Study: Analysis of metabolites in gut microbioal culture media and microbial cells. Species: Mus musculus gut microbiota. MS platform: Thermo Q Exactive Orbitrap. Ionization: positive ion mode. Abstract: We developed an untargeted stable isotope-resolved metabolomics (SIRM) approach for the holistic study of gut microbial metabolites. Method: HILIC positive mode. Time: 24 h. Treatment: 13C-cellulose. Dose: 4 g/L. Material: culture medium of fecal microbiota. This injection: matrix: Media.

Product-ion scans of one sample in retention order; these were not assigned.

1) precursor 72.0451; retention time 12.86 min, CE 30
top (> 50 %): [55.0551]
high (20–50 %): [57.0582, 70.0659]

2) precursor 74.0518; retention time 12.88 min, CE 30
top (> 50 %): [72.0815]
low (≤ 5 %): [55.0551]

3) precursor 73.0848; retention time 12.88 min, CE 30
top (> 50 %): [73.0848]
high (20–50 %): [55.0551]
mid (5–20 %): [57.0582]

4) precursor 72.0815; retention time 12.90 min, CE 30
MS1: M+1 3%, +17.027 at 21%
top (> 50 %): [72.0815]
low (≤ 5 %): [55.0551, 70.0659]

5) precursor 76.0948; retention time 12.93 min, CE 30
top (> 50 %): [58.0660, 74.0971]
mid (5–20 %): [76.0948]
low (≤ 5 %): [59.0499, 59.0694]

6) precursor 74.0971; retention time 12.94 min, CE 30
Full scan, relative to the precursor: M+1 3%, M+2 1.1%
top (> 50 %): [72.0815, 74.0971]
low (≤ 5 %): [55.0551]

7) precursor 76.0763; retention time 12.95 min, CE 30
top (> 50 %): [58.0660, 74.0971]
mid (5–20 %): [76.0763]
low (≤ 5 %): [59.0500, 59.0695]

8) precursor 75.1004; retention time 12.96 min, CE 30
top (> 50 %): [58.0660]
mid (5–20 %): [73.0848, 75.1004]

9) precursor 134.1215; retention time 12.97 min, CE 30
top (> 50 %): [116.0982]
high (20–50 %): [72.0815]
mid (5–20 %): [74.0518, 115.0949]
low (≤ 5 %): [62.0520, 73.0848, 117.1015, 132.1211]

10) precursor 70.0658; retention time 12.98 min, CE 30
top (> 50 %): [70.0659]
low (≤ 5 %): [53.0031, 68.0502]

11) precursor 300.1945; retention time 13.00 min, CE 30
top (> 50 %): [212.0949]
mid (5–20 %): [213.0986]
low (≤ 5 %): [72.0815, 89.1078]

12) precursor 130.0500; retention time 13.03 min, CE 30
top (> 50 %): [114.0915]
high (20–50 %): [72.0815]
mid (5–20 %): [72.0451]
low (≤ 5 %): [60.0452]

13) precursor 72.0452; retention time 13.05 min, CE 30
top (> 50 %): [55.0551]
high (20–50 %): [70.0659]

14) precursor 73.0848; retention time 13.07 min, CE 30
top (> 50 %): [55.0551, 73.0848]

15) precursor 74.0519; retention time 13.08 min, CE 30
top (> 50 %): [72.0815]
low (≤ 5 %): [55.0551]

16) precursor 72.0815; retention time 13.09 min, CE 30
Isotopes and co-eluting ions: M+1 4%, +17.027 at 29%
top (> 50 %): [72.0815]
low (≤ 5 %): [55.0551, 70.0659]

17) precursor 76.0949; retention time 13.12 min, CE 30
top (> 50 %): [74.0971]
high (20–50 %): [58.0660]
mid (5–20 %): [76.0948]
low (≤ 5 %): [59.0693]

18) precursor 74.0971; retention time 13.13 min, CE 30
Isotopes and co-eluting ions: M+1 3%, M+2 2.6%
top (> 50 %): [72.0815, 74.0971]
low (≤ 5 %): [55.0551]

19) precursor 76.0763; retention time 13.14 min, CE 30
top (> 50 %): [74.0971]
high (20–50 %): [58.0660]
low (≤ 5 %): [59.0694, 76.0763]

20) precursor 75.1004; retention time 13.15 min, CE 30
top (> 50 %): [58.0660]
high (20–50 %): [73.0848, 75.1004]

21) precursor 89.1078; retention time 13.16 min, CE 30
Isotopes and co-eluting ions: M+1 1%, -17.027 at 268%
top (> 50 %): [72.0815]
mid (5–20 %): [73.0848]

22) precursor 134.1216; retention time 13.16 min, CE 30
top (> 50 %): [116.0982]
high (20–50 %): [72.0815]
mid (5–20 %): [74.0518, 115.0949, 117.1015]
low (≤ 5 %): [62.0519, 73.0848, 132.1211]

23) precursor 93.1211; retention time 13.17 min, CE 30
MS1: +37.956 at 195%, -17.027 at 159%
top (> 50 %): [76.0948]
mid (5–20 %): [75.0915]
low (≤ 5 %): [74.0882, 91.0547]

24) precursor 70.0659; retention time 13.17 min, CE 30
top (> 50 %): [70.0659]
mid (5–20 %): [68.0502]
low (≤ 5 %): [53.0031]

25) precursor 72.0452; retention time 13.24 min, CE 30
top (> 50 %): [55.0551]
high (20–50 %): [70.0659]
mid (5–20 %): [57.0582]

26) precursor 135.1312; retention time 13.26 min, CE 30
top (> 50 %): [116.0982]
high (20–50 %): [72.0815, 133.1245]
mid (5–20 %): [74.0518, 117.1014]
low (≤ 5 %): [62.0519, 73.0848]

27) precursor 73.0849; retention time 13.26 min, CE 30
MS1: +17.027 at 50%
top (> 50 %): [55.0551, 73.0848]
mid (5–20 %): [57.0582]

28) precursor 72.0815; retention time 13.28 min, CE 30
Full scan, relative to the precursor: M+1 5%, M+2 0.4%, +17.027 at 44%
top (> 50 %): [72.0815]
low (≤ 5 %): [55.0551, 57.0582, 70.0659]

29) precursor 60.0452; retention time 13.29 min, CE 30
top (> 50 %): [58.0660, 60.0452]
low (≤ 5 %): [53.0031]

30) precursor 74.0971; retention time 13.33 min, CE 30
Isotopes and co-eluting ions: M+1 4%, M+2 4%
top (> 50 %): [74.0971]
high (20–50 %): [72.0815]
low (≤ 5 %): [55.0551]
